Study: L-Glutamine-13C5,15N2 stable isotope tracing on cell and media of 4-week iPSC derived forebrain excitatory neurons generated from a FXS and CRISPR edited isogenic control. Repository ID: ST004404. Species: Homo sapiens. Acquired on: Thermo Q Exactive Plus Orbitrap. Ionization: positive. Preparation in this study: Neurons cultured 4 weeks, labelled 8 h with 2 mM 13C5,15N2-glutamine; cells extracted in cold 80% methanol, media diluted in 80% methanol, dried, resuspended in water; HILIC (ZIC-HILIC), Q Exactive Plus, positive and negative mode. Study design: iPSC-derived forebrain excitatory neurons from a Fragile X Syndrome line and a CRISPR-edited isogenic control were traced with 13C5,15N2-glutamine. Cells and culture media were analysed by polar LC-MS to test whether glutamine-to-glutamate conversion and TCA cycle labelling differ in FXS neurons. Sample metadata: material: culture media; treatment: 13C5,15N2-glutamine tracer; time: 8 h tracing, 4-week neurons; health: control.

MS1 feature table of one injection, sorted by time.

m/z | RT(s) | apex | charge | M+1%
170.118 | 159 | 2.2e5 | - | -
100.051 | 159 | 1.6e5 | - | -
102.067 | 159 | 1.0e5 | - | -
135.067 | 159 | 8.1e4 | - | -
239.128 | 159 | 5.1e4 | - | -
142.061 | 159 | 4.6e4 | - | -
360.363 | 160 | 1.7e5 | - | -
835.239 | 160 | 1.2e5 | - | -
268.149 | 160 | 7.8e4 | - | -
96.056 | 160 | 7.6e4 | - | -
206.139 | 161 | 2.8e5 | - | -
138.066 | 161 | 1.7e5 | - | -
159.157 | 161 | 5.7e4 | - | -
160.076 | 163 | 4.6e5 | - | -
181.026 | 163 | 2.5e5 | - | -
85.077 | 163 | 2.1e5 | - | -
154.098 | 163 | 1.7e5 | - | -
149.082 | 163 | 1.6e5 | - | -
223.015 | 163 | 1.2e5 | - | -
87.056 | 163 | 1.1e5 | - | -
222.053 | 163 | 9.3e4 | - | -
190.050 | 163 | 8.9e4 | - | -
198.053 | 163 | 8.8e4 | - | -
135.117 | 163 | 5.9e4 | - | -
163.098 | 164 | 1.5e5 | - | -
148.087 | 164 | 1.3e5 | - | -
138.103 | 164 | 9.5e4 | - | -
108.056 | 164 | 8.8e4 | - | -
85.040 | 164 | 7.1e4 | - | -
142.098 | 164 | 6.1e4 | - | -
189.114 | 164 | 4.5e4 | - | -
123.092 | 166 | 8.7e4 | - | -
230.139 | 166 | 5.4e4 | - | -
182.093 | 166 | 5.4e4 | - | -
876.800 | 166 | 5.4e4 | - | -
332.331 | 167 | 7.1e5 | 1 | 26
242.284 | 167 | 2.1e5 | - | -
224.114 | 167 | 9.9e4 | - | -
133.080 | 167 | 4.7e4 | - | -
138.092 | 169 | 6.9e5 | 1 | 11
139.089 | 169 | 2.7e5 | - | -
836.237 | 169 | 6.6e4 | - | -
255.145 | 169 | 6.5e4 | - | -
184.097 | 169 | 4.2e4 | - | -
168.123 | 170 | 2.1e5 | - | -
116.053 | 170 | 1.4e5 | - | -
132.122 | 170 | 4.9e4 | - | -
298.042 | 173 | 1.2e5 | - | -
120.056 | 173 | 6.7e4 | - | -
150.055 | 173 | 5.9e4 | - | -
104.037 | 173 | 4.3e4 | - | -
122.060 | 174 | 5.7e4 | - | -
150.066 | 174 | 4.6e4 | - | -
245.101 | 174 | 4.4e4 | - | -
532.440 | 177 | 4.4e4 | - | -
166.123 | 179 | 4.5e4 | - | -
224.114 | 180 | 1.8e5 | - | -
181.109 | 180 | 1.6e5 | - | -
304.300 | 180 | 1.4e5 | - | -
181.097 | 180 | 5.0e4 | - | -
298.097 | 182 | 6.5e5 | 1 | 13
161.071 | 182 | 1.1e5 | - | -
225.994 | 182 | 1.0e5 | - | -
84.064 | 182 | 6.1e4 | - | -
168.102 | 182 | 5.5e4 | - | -
174.055 | 183 | 4.8e5 | - | -
296.044 | 183 | 3.1e5 | - | -
221.017 | 183 | 2.5e5 | - | -
96.045 | 183 | 1.5e5 | - | -
907.260 | 183 | 1.5e5 | - | -
208.155 | 183 | 1.4e5 | - | -
188.093 | 183 | 1.4e5 | - | -
398.233 | 183 | 7.1e4 | - | -
981.278 | 183 | 7.0e4 | - | -
318.279 | 183 | 5.1e4 | - | -
848.769 | 183 | 4.0e4 | - | -
157.170 | 185 | 5.6e5 | 1 | 12
118.069 | 185 | 2.4e5 | - | -
269.211 | 185 | 6.8e4 | - | -
240.143 | 185 | 5.5e4 | - | -
355.063 | 186 | 3.2e5 | 1 | 24
134.064 | 186 | 1.4e5 | - | -
261.110 | 186 | 7.1e4 | - | -
142.061 | 186 | 5.3e4 | - | -
103.087 | 186 | 5.3e4 | - | -
226.180 | 186 | 5.2e4 | - | -
107.086 | 186 | 5.1e4 | - | -
267.180 | 186 | 4.8e4 | - | -
194.154 | 186 | 3.8e4 | - | -
231.120 | 188 | 8.5e4 | - | -
187.144 | 188 | 4.9e4 | - | -
121.102 | 188 | 4.8e4 | - | -
167.118 | 188 | 4.4e4 | - | -
201.160 | 188 | 4.1e4 | - | -
80.021 | 189 | 2.9e5 | - | -
908.259 | 189 | 1.4e5 | 1 | 64
399.027 | 189 | 7.4e4 | - | -
123.051 | 189 | 6.2e4 | - | -
124.053 | 189 | 6.1e4 | - | -
444.066 | 189 | 6.0e4 | - | -
